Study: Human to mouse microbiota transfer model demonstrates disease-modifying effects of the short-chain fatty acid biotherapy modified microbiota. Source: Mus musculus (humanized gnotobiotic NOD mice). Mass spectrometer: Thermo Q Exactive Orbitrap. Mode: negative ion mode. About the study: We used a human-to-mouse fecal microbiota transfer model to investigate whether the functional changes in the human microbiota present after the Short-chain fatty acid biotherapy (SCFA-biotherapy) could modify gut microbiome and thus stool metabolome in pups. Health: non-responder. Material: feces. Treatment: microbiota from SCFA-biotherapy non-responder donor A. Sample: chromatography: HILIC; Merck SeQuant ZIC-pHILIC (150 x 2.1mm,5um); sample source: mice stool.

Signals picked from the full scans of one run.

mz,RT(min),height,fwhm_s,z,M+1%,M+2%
461.248,3.10,3.0e6,18,2,59,-
493.335,3.12,5.8e6,16,1,36,10
477.304,3.13,3.8e6,14,1,31,-
491.319,3.13,3.3e6,14,1,34,-
465.304,3.15,2.5e7,19,1,30,7
591.462,3.15,2.7e6,15,-,-,-
509.328,3.16,2.9e6,16,-,-,-
593.478,3.20,4.2e6,14,-,-,-
481.299,3.21,5.1e6,20,1,32,-
507.314,3.23,6.2e6,18,-,-,-
479.319,3.23,4.0e6,16,-,-,-
567.462,3.23,3.6e6,17,1,39,-
479.283,3.23,2.9e6,15,-,-,-
337.311,3.24,3.1e6,13,-,-,-
309.280,3.27,1.9e7,34,1,31,-
355.285,3.27,9.6e6,20,1,28,-
307.264,3.29,7.6e6,17,-,-,-
281.281,3.29,7.4e6,5,-,-,-
327.252,3.29,4.8e6,25,-,-,-
495.310,3.29,3.5e6,4,-,-,-
328.236,3.30,2.5e7,33,-,-,-
329.249,3.30,2.1e7,34,-,-,-
493.294,3.32,6.2e6,31,-,-,-
309.222,3.33,3.6e6,11,-,-,-
293.176,3.33,2.8e6,16,-,-,-
279.284,3.35,7.0e6,10,-,-,-
327.213,3.35,3.8e6,5,-,-,-
311.295,3.35,3.6e6,17,-,-,-
92.066,3.35,3.0e6,25,-,-,-
331.264,3.36,4.3e6,23,-,-,-
281.248,3.38,1.1e9,53,1,20,-
327.233,3.38,1.0e8,36,-,-,-
279.207,3.38,1.5e7,27,-,-,-
279.274,3.38,7.5e6,15,-,-,-
268.236,3.38,5.0e6,21,-,-,-
483.272,3.38,4.5e6,25,-,-,-
265.148,3.38,3.6e6,17,-,-,-
453.262,3.38,3.5e6,7,-,-,-
537.488,3.38,3.1e6,6,-,-,-
283.266,3.39,5.9e7,58,1,23,-
305.249,3.39,2.1e7,50,1,28,-
295.264,3.39,4.8e6,25,-,-,-
303.233,3.41,6.7e7,33,1,23,-
279.191,3.41,1.1e7,9,-,-,-
330.252,3.41,5.9e6,20,-,-,-
279.172,3.41,5.7e6,17,-,-,-
281.207,3.41,4.9e6,11,-,-,-
278.236,3.41,3.7e6,8,-,-,-
561.488,3.42,1.6e7,20,1,51,-
497.292,3.42,3.6e6,15,-,-,-
279.233,3.44,2.1e9,53,1,20,-
277.217,3.44,5.2e8,38,-,-,-
301.217,3.44,3.0e7,29,-,-,-
559.472,3.44,1.9e7,18,1,41,-
269.249,3.44,1.0e7,50,-,-,-
563.502,3.44,5.8e6,24,-,-,-
257.239,3.45,9.0e6,20,-,-,-
211.134,3.45,3.5e6,14,-,-,-
279.201,3.47,1.6e7,25,-,-,-
279.182,3.47,1.2e7,30,-,-,-
279.258,3.47,9.4e6,23,-,-,-
281.216,3.47,8.2e6,33,-,-,-
353.269,3.47,6.0e6,77,-,-,-
281.198,3.47,5.6e6,22,-,-,-
294.216,3.47,4.9e6,17,-,-,-
265.217,3.47,4.5e6,17,-,-,-
315.127,3.47,3.8e6,14,-,-,-
239.201,3.47,3.6e6,23,-,-,-
557.456,3.48,8.1e6,13,-,-,-
278.221,3.50,9.9e7,40,-,-,-
302.221,3.50,8.5e6,17,-,-,-
535.472,3.50,5.7e6,17,-,-,-
322.618,3.50,4.5e6,13,-,-,-
343.228,3.51,4.8e6,28,-,-,-
533.456,3.51,3.0e6,8,-,-,-
255.233,3.53,3.6e8,52,1,18,-
241.217,3.53,1.7e8,30,1,18,-
253.217,3.53,8.8e7,34,1,20,-
299.259,3.53,4.7e7,24,1,23,-
227.201,3.53,4.1e7,19,1,17,-
267.233,3.53,1.8e7,31,-,-,-
633.508,3.53,8.6e6,19,1,44,-
469.256,3.53,5.6e6,24,-,-,-
277.186,3.53,4.4e6,9,-,-,-
297.243,3.54,9.0e7,20,1,22,-
295.228,3.54,5.1e7,21,1,19,-
293.212,3.54,2.1e7,20,-,-,-
213.186,3.54,5.0e6,11,-,-,-
279.283,3.56,8.7e6,5,-,-,-
635.524,3.56,6.7e6,17,-,-,-
369.265,3.56,4.9e6,10,-,-,-
537.487,3.56,2.7e6,6,-,-,-
322.117,3.57,5.9e6,14,-,-,-
289.128,3.59,1.5e7,65,-,-,-
488.275,3.59,7.2e6,18,1,37,-
486.259,3.60,4.1e6,18,-,-,-
509.288,3.62,4.7e6,36,-,-,-
271.228,3.63,1.4e7,15,-,-,-
199.170,3.63,9.6e6,15,-,-,-
309.207,3.63,6.3e6,42,-,-,-
